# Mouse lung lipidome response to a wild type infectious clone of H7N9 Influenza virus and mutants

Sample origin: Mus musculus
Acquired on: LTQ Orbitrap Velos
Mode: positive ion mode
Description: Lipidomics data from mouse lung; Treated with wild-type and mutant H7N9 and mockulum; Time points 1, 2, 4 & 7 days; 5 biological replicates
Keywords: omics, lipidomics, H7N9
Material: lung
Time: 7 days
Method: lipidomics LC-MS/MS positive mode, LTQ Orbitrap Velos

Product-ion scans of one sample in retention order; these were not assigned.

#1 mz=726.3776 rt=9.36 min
[
541.4070, 28
605.3441, 21
628.6162, 22
664.5552, 27
667.4781, 21
668.4385, 35
681.5132, 28
688.4598, 25
690.6439, 24
708.5209, 100
]

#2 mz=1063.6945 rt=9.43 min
[
577.6002, 58
599.6041, 45
709.4897, 30
714.3142, 36
779.1483, 88
951.5907, 43
971.9667, 32
1017.1891, 31
1018.6638, 22
1045.3467, 100
]

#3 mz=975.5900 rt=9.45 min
[
375.2426, 18
376.1914, 46
377.0889, 17
431.3499, 28
432.3035, 32
433.2750, 16
487.3171, 37
488.3908, 100
489.3577, 48
957.3228, 12
]

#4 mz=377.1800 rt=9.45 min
[
263.0450, 12
264.0484, 40
265.0505, 51
320.1108, 41
321.1133, 100
377.1769, 49
]

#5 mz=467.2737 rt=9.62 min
[
379.3211, 6
407.2439, 7
410.8391, 6
411.4736, 4
422.0392, 28
422.9147, 4
431.3935, 6
435.3417, 6
449.2812, 100
450.2342, 27
]

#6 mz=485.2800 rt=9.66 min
[
359.2789, 18
396.3011, 71
422.4771, 29
423.2534, 10
429.3302, 56
440.3182, 34
449.4177, 15
467.3841, 65
468.3519, 100
469.9001, 10
]

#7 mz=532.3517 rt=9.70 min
[
375.1700, 100
431.2321, 79
487.2944, 27
532.3513, 5
]

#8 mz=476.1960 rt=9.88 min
[
220.9787, 6
295.0226, 6
340.2738, 6
369.0601, 30
443.0723, 7
458.3576, 15
459.1227, 100
]

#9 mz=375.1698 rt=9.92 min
[
263.0452, 51
319.1076, 100
375.1700, 55
]

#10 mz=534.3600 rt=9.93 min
[
274.3222, 4
375.1709, 14
376.1733, 77
377.1759, 100
432.2359, 48
433.2377, 92
488.3063, 8
489.2998, 40
534.3546, 10
]

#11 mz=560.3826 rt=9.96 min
[
455.2495, 26
479.4098, 34
487.3762, 72
497.4329, 63
502.9314, 75
504.1416, 30
515.4438, 100
525.2949, 31
542.2897, 63
543.4510, 23
]

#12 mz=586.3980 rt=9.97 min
[
431.3160, 14
487.2890, 100
505.3672, 8
523.4200, 15
526.2438, 18
541.2129, 9
545.4160, 8
568.4236, 13
569.3147, 16
]

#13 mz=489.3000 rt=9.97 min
[
176.9911, 5
320.1103, 8
321.1139, 9
375.1683, 12
376.1736, 59
377.1766, 100
432.2347, 8
433.2391, 20
]

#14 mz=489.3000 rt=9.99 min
[
376.1861, 6
377.1996, 11
432.3009, 30
433.2863, 100
433.9197, 5
]

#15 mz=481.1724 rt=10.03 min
[
165.0300, 10
181.0248, 6
195.0403, 53
313.1183, 13
369.0482, 12
369.1805, 13
425.1099, 100
481.1724, 31
]

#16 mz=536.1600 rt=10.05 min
[
149.0440, 43
167.0541, 12
281.0495, 74
299.0600, 100
344.9759, 16
359.0277, 13
415.0341, 57
434.2432, 13
435.2470, 9
503.1002, 9
]

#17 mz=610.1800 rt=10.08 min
[
149.0438, 18
221.0827, 29
239.0932, 15
281.0493, 15
285.0078, 36
299.0598, 23
355.0674, 100
400.9822, 12
415.0342, 9
418.9925, 8
]

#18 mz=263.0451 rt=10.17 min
[
149.1299, 13
150.9697, 8
175.1458, 11
183.0728, 7
203.1450, 12
205.0259, 8
217.1007, 13
221.0548, 13
244.2830, 8
245.1681, 100
]

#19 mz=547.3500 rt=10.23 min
[
362.4173, 13
405.4366, 7
487.3779, 30
488.3744, 11
491.2993, 9
501.3268, 12
502.3493, 100
528.7631, 13
529.3802, 64
530.4527, 77
]

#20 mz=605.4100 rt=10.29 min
[
546.4116, 19
547.3876, 100
]

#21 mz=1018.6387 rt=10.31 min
[
395.2508, 27
411.3815, 35
531.3951, 66
532.4833, 100
878.7258, 44
889.1732, 26
897.5874, 26
931.6704, 46
956.2435, 82
958.1349, 32
]

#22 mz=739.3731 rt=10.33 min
[
545.3350, 27
553.3401, 29
641.6532, 68
679.3438, 35
692.5553, 39
694.3931, 35
695.3530, 42
703.4739, 77
721.2111, 100
722.5062, 39
]

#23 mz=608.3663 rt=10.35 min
[
184.1186, 17
265.2926, 15
508.5831, 18
510.5219, 22
516.1702, 14
550.3589, 19
552.2745, 17
563.4253, 16
590.4443, 100
591.3145, 84
]

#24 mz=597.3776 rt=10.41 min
[
362.7563, 37
369.2533, 46
454.4603, 69
534.5097, 68
537.2830, 60
551.8203, 71
552.4598, 100
579.4805, 65
580.4329, 70
587.9864, 37
]

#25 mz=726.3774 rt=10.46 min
[
541.5168, 100
627.9303, 61
658.6245, 34
664.2560, 86
665.1210, 47
685.4025, 35
688.2222, 59
708.6013, 90
709.4637, 63
720.4471, 34
]

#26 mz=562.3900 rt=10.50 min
[
433.2128, 9
463.2727, 7
471.3414, 8
487.3048, 47
489.3805, 13
499.3749, 17
503.1990, 7
517.2065, 100
544.4489, 27
545.3972, 31
]

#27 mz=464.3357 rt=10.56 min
[
217.2595, 10
243.2255, 25
297.1339, 9
298.2287, 15
387.2686, 9
405.2906, 9
408.2990, 69
419.3264, 20
446.2905, 16
447.1993, 100
]

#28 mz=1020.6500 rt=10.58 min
[
435.4526, 48
533.3531, 40
559.2072, 59
683.3274, 48
713.6277, 57
917.5745, 52
935.6383, 38
960.4354, 40
1002.6586, 100
1012.0067, 60
]

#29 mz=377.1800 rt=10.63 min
[
263.0450, 23
264.0482, 76
265.0505, 100
320.1107, 34
321.1133, 80
377.1770, 17
]

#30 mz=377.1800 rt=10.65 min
[
319.1108, 11
320.1091, 58
321.1121, 100
359.2511, 6
]

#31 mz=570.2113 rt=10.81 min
[
311.2959, 11
385.2785, 73
449.1312, 31
465.2936, 9
489.4493, 8
507.3796, 22
524.7748, 9
525.3990, 23
552.3475, 100
553.3354, 75
]

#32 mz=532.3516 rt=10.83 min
[
319.1078, 4
375.1702, 100
431.2324, 80
487.2946, 28
532.3521, 4
]

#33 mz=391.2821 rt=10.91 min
[
113.0579, 34
148.9647, 100
166.9699, 18
260.9501, 24
279.1232, 96
373.2809, 6
]

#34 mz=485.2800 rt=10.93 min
[
291.2026, 17
359.3031, 37
422.3249, 32
425.2095, 12
429.3352, 46
440.1602, 66
441.3774, 12
450.1870, 11
467.1710, 100
468.4146, 24
]

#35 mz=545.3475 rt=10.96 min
[
341.2680, 24
469.3409, 19
482.1998, 32
485.1516, 50
499.5509, 39
500.3388, 44
526.5151, 33
527.3923, 100
528.4003, 44
536.4391, 19
]

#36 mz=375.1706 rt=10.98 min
[
263.0454, 50
319.1079, 100
375.1703, 51
]

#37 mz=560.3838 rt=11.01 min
[
123.0747, 15
479.2816, 34
496.8278, 16
497.5081, 60
500.3276, 18
502.4472, 18
515.5228, 100
525.5000, 15
542.4557, 59
543.4840, 51
]

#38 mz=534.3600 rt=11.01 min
[
195.0015, 21
340.2910, 9
375.1694, 12
376.1732, 43
377.1763, 51
432.2354, 40
433.2378, 100
488.2965, 8
489.3004, 62
534.3566, 25
]

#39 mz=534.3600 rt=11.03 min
[
432.2996, 9
433.3470, 20
488.3966, 18
489.3740, 100
516.4961, 6
]

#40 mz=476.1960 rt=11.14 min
[
221.0599, 8
295.0768, 5
335.2048, 9
339.2531, 23
340.2721, 23
369.0890, 24
443.1677, 6
458.9985, 100
]

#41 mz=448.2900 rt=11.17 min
[
313.2836, 18
329.1601, 9
393.1542, 20
403.1927, 100
432.1370, 6
]

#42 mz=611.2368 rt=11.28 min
[
149.0439, 72
221.0828, 69
222.0835, 37
281.0492, 39
285.0081, 100
286.0082, 85
299.0605, 51
300.0606, 37
355.0682, 62
356.0682, 96
]

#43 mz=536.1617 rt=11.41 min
[
149.0439, 53
167.0543, 11
221.0827, 11
223.0621, 10
281.0495, 73
299.0600, 100
341.0158, 10
344.9740, 22
359.0266, 16
415.0342, 45
]

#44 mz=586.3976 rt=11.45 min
[
387.3125, 15
487.3483, 46
499.2535, 16
505.4750, 40
523.4838, 68
526.2419, 36
528.4048, 35
541.4120, 32
568.3378, 59
569.4552, 100
]

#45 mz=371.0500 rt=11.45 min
[
116.9675, 14
195.0348, 100
268.9484, 7
310.9953, 10
329.0057, 11
353.0417, 4
371.0529, 6
]

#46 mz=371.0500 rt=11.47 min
[
128.9992, 17
147.0221, 15
194.9941, 16
241.1486, 15
259.1508, 45
283.1264, 14
311.1409, 14
329.0244, 61
353.0992, 26
355.0721, 100
]

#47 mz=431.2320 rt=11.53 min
[
98.9837, 100
146.9806, 4
149.0440, 5
208.9517, 16
210.9489, 8
263.0453, 5
319.1081, 23
343.0132, 10
361.0243, 12
375.1699, 28
]

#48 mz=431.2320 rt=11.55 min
[
318.9566, 9
320.9187, 16
343.0238, 10
375.1760, 100
]

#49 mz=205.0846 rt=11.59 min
[
123.1058, 8
145.0089, 20
146.9621, 16
148.9691, 31
158.9898, 8
163.0546, 40
163.9649, 100
177.1341, 10
187.1337, 36
188.1350, 17
]

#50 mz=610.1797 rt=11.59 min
[
149.0439, 16
221.0829, 24
239.0935, 12
281.0496, 14
285.0080, 27
299.0599, 18
355.0677, 100
400.9825, 12
415.0349, 9
418.9931, 7
]

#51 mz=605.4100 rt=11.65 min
[
265.1689, 7
546.4252, 15
547.3529, 100
560.4352, 5
]

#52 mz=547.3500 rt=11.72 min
[
362.3538, 10
442.3585, 5
487.2150, 9
488.3755, 8
502.2625, 34
529.2635, 29
530.3765, 100
538.5336, 20
]

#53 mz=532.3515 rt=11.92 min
[
319.1077, 4
375.1701, 100
431.2323, 78
487.2945, 27
532.3522, 5
]

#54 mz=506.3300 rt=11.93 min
[
184.0704, 6
375.1631, 9
376.1742, 51
377.1764, 77
421.4933, 5
431.2217, 7
432.2344, 26
433.2380, 100
487.2817, 6
489.3014, 50
]

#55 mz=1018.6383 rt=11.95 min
[
531.4340, 89
532.4199, 100
867.2440, 7
878.4149, 6
912.6864, 7
957.8386, 9
958.5541, 6
963.5695, 7
1000.6172, 4
]

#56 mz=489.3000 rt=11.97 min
[
319.1089, 5
320.1114, 14
321.1129, 18
375.1770, 4
376.1734, 63
377.1762, 100
432.2390, 6
433.2383, 17
]

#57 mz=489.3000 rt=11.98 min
[
376.1754, 7
377.1804, 12
432.2920, 31
433.2431, 100
]

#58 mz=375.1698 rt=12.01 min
[
263.0452, 51
319.1077, 100
375.1700, 52
]

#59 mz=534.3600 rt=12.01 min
[
375.1681, 19
376.1732, 71
377.1762, 83
431.2265, 6
432.2360, 43
433.2380, 100
488.2987, 4
489.3009, 39
534.3605, 10
]

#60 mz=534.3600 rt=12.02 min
[
432.2432, 11
433.2575, 18
488.3389, 36
489.3279, 100
]

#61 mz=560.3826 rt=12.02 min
[
431.3618, 15
443.2632, 10
463.4553, 10
487.3560, 100
488.3716, 15
500.4678, 10
504.4576, 10
515.6021, 18
542.6238, 32
543.5252, 28
]

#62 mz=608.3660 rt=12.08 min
[
467.4253, 26
471.2955, 30
510.4301, 50
548.4104, 52
552.3632, 41
564.5619, 22
573.2105, 21
583.9282, 34
590.4276, 100
591.4385, 89
]

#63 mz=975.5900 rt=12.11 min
[
320.1754, 13
375.1730, 60
376.2573, 46
377.1907, 20
431.2088, 43
432.2390, 42
433.3080, 28
487.3146, 63
488.3280, 100
489.3127, 69
]

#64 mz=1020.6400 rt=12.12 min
[
531.4041, 50
533.3715, 47
832.7295, 41
880.6331, 29
905.7903, 29
960.9034, 30
981.9855, 36
990.4822, 53
1002.7070, 100
1003.3247, 47
]

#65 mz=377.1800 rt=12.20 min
[
263.0459, 4
264.0484, 16
265.0507, 17
320.1110, 34
321.1134, 83
377.1765, 100
]

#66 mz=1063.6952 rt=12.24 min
[
516.4475, 100
554.5392, 15
570.6321, 22
709.3042, 15
829.1570, 20
869.4857, 15
942.5137, 20
972.0535, 28
976.3599, 27
1046.2386, 15
]

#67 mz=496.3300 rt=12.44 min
[
104.1066, 6
184.0407, 21
185.0047, 10
186.0497, 6
451.3997, 4
476.3936, 4
477.4009, 20
478.3791, 100
479.4469, 5
]

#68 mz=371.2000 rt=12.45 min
[
101.0593, 3
116.9675, 5
159.0199, 13
165.0302, 2
195.0349, 33
215.0818, 20
268.9484, 2
310.9954, 3
329.0058, 3
371.1962, 100
]

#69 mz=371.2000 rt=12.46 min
[
128.9988, 8
146.9767, 7
158.9845, 33
194.9956, 9
215.0452, 100
241.1178, 7
259.1120, 27
329.0189, 42
353.1101, 18
355.0435, 59
]

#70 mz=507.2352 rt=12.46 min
[
104.1064, 12
176.9912, 54
184.0722, 30
195.0015, 100
269.0378, 10
297.1243, 6
313.2718, 52
314.2751, 40
415.2219, 8
416.2248, 6
]

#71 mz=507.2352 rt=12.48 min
[
177.0037, 8
194.9302, 75
313.3738, 13
353.2637, 14
415.1865, 56
416.2586, 16
445.3547, 11
463.2688, 30
489.2560, 100
490.2681, 80
]

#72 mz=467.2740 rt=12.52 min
[
97.0044, 59
117.0092, 21
165.0299, 21
197.0558, 85
211.0502, 20
215.0800, 100
271.1453, 28
371.1958, 61
389.2021, 24
435.1561, 24
]

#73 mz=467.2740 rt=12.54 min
[
197.1399, 17
215.1419, 17
243.0827, 26
261.0352, 23
371.2080, 31
389.2022, 100
417.2226, 17
422.4724, 17
435.1837, 72
449.2705, 85
]

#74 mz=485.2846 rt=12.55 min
[
127.9282, 2
129.9391, 2
150.1113, 2
244.9096, 2
352.8275, 2
399.9179, 3
418.0266, 2
418.0587, 2
473.7129, 3
485.2782, 100
]

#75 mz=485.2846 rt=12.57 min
[
359.2215, 59
404.3452, 30
422.2730, 42
427.2650, 17
429.3312, 16
440.4687, 46
449.2454, 25
467.3073, 100
468.4244, 49
476.8788, 25
]

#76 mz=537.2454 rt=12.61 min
[
149.0440, 81
184.0720, 30
281.0497, 78
282.0501, 85
299.0601, 90
300.0607, 100
344.9740, 23
345.9743, 27
415.0352, 23
416.0343, 71
]

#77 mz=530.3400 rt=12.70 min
[
155.0095, 7
198.9733, 13
313.2720, 100
438.2048, 20
]

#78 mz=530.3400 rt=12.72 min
[
313.3640, 6
438.3358, 5
449.3534, 30
467.2924, 100
485.3255, 79
512.3677, 4
]

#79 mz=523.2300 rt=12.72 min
[
104.1064, 4
124.9991, 5
184.0721, 100
185.0759, 33
186.0766, 26
431.1838, 8
449.1946, 12
]

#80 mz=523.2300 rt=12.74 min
[
184.0680, 75
185.0335, 28
186.0526, 19
338.0786, 4
465.2683, 9
467.2229, 21
481.3421, 8
504.4293, 100
505.3674, 37
]

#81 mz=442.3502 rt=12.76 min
[
144.9886, 41
221.2116, 36
239.2173, 100
245.2587, 34
263.2292, 20
365.3463, 13
379.2885, 14
383.3194, 78
397.2943, 73
424.2844, 15
]

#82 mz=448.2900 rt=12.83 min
[
154.9766, 5
242.9781, 30
313.2691, 43
329.2227, 14
392.1565, 5
403.2365, 100
417.1936, 10
432.1959, 7
]

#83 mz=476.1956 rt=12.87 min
[
221.0491, 7
295.1112, 5
339.2780, 18
340.3011, 9
369.0978, 29
417.2276, 37
443.1539, 6
459.1146, 100
]

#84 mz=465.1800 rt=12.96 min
[
331.1287, 67
369.1805, 12
377.0894, 27
387.1911, 70
409.1156, 16
433.1514, 100
465.1774, 36
]

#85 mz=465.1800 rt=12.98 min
[
331.0973, 4
387.1656, 71
409.0536, 25
433.1511, 100
448.2240, 7
]

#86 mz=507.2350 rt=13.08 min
[
195.0011, 31
383.3469, 33
415.2909, 22
447.2045, 20
461.4242, 15
462.4217, 22
488.3853, 32
489.3145, 100
490.3412, 14
498.8910, 24
]

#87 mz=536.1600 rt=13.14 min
[
149.0440, 46
167.0544, 10
184.0721, 45
221.0830, 11
223.0620, 9
281.0496, 78
299.0601, 100
344.9742, 14
359.0268, 15
415.0344, 64
]

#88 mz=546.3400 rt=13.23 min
[
183.9838, 20
185.0003, 7
185.9917, 4
485.2220, 5
527.4327, 23
528.3981, 100
529.3766, 35
]

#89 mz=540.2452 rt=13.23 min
[
181.0251, 6
283.1078, 6
313.1184, 18
369.1809, 40
439.1258, 61
495.1880, 100
]

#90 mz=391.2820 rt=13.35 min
[
113.0791, 35
148.9431, 100
166.9601, 20
261.0503, 24
279.0721, 100
373.4067, 9
]

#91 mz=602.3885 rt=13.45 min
[
505.4295, 7
521.2558, 12
539.4178, 15
542.3477, 10
543.2786, 9
544.3915, 100
557.4263, 15
584.3612, 30
585.4667, 33
594.0959, 6
]

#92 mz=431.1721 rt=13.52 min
[
215.1719, 10
241.2015, 12
271.1913, 40
279.0713, 16
318.9756, 36
320.9028, 32
335.1655, 100
342.9992, 28
375.1135, 97
413.2311, 9
]

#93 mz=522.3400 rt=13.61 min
[
184.0437, 38
185.0618, 13
186.0554, 5
502.4429, 4
503.4099, 100
504.3763, 100
505.1502, 7
]

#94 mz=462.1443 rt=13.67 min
[
100.1116, 52
115.0123, 10
134.9078, 11
149.0441, 21
215.8870, 13
264.2690, 18
282.2780, 100
341.0161, 52
359.0261, 75
409.7687, 10
]

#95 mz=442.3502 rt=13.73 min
[
145.0648, 39
221.1343, 35
239.1798, 95
245.2863, 33
263.2215, 22
271.1308, 21
379.2311, 21
383.2839, 87
397.2992, 100
424.2764, 25
]

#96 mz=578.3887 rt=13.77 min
[
449.0587, 11
479.4297, 27
504.1533, 11
515.4620, 13
519.3110, 10
520.4831, 100
533.4088, 21
542.4626, 8
560.4545, 69
561.4866, 18
]

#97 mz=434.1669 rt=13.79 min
[
297.0507, 22
320.9351, 5
323.0220, 12
371.0861, 17
389.0587, 100
416.3929, 10
]

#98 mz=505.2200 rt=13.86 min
[
362.2797, 10
363.3459, 9
364.3365, 17
442.3470, 5
445.4176, 22
446.3983, 8
485.4460, 7
486.4477, 21
487.3609, 100
488.4378, 49
]

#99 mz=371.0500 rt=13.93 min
[
116.9674, 14
195.0348, 100
268.9483, 9
310.9953, 10
329.0055, 10
353.0417, 4
371.0527, 6
]

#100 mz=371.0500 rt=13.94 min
[
128.9927, 9
147.0037, 11
194.9723, 22
241.0773, 14
259.1195, 36
283.0671, 13
311.0231, 11
328.9938, 97
353.1477, 20
355.0662, 100
]

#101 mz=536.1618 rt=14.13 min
[
149.0440, 55
167.0544, 13
184.0721, 33
221.0831, 11
281.0496, 78
299.0602, 100
341.0165, 11
344.9743, 25
359.0265, 15
415.0345, 44
]

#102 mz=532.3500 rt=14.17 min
[
391.2950, 10
431.2637, 22
486.5583, 5
487.3596, 100
]

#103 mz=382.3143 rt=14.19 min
[
103.0596, 100
175.0623, 46
322.1052, 4
322.9561, 5
325.1372, 5
337.2935, 32
364.2091, 32
365.2010, 19
]

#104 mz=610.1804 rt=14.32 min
[
149.0440, 17
184.0723, 51
221.0830, 29
239.0936, 12
281.0499, 14
285.0081, 30
299.0601, 19
355.0680, 100
400.9825, 11
415.0342, 9
]

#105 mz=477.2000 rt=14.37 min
[
95.0853, 14
136.9992, 60
137.0591, 33
149.0442, 14
155.0095, 96
193.0249, 39
211.0349, 31
221.0825, 18
341.3033, 100
370.1193, 18
]

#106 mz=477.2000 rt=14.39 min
[
221.1300, 4
341.3208, 49
369.3055, 6
370.2512, 28
444.1947, 12
459.5315, 30
460.2202, 100
]

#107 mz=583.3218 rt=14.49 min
[
341.3489, 24
427.3396, 4
502.4214, 4
520.3757, 16
525.3706, 7
538.4327, 16
565.3420, 100
566.3611, 4
]

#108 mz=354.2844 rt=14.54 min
[
103.0552, 100
175.0793, 73
267.0620, 5
309.2165, 9
336.2477, 13
337.2397, 39
]

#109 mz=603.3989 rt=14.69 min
[
503.5372, 7
518.4827, 18
526.6381, 4
532.1699, 15
545.4051, 100
585.2986, 4
]

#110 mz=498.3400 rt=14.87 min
[
104.1063, 6
184.0721, 100
185.0757, 40
186.0764, 33
480.3331, 5
498.3425, 9
]

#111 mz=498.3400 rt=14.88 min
[
184.0111, 80
185.0028, 37
185.9775, 26
478.3831, 4
479.3882, 6
480.3479, 100
]

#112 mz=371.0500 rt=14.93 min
[
128.9688, 13
147.0172, 12
194.9859, 20
241.0564, 12
259.1202, 43
283.0019, 15
294.9783, 10
328.9829, 79
353.0969, 24
355.0774, 100
]

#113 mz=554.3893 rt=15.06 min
[
284.0404, 5
327.2143, 15
413.2637, 25
473.5104, 5
491.4325, 17
496.3791, 100
498.2048, 8
509.5026, 83
536.4631, 31
537.4758, 35
]

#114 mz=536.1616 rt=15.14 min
[
149.0440, 58
167.0543, 12
221.0831, 13
223.0620, 11
281.0495, 76
299.0601, 100
341.0157, 10
344.9742, 23
359.0264, 15
415.0341, 44
]

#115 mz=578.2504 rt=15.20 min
[
249.9453, 8
267.9753, 16
293.9248, 15
321.9839, 100
449.0964, 7
488.2725, 10
518.3544, 18
533.4731, 5
560.2988, 75
561.1241, 6
]

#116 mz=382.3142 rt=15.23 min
[
103.0149, 100
175.0361, 65
319.3447, 10
323.2040, 4
324.0438, 5
326.9315, 28
336.2864, 7
337.2865, 23
364.1878, 37
365.3178, 14
]

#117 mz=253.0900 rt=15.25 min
[
169.0139, 11
175.0818, 7
193.0826, 14
195.0125, 52
197.1084, 8
207.2033, 12
211.0407, 56
217.1844, 19
235.2473, 100
]

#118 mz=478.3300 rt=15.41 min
[
337.4173, 29
341.3531, 9
342.3547, 63
371.1361, 20
419.3045, 100
420.3375, 8
433.4162, 10
445.2496, 5
460.4151, 62
461.2184, 73
]
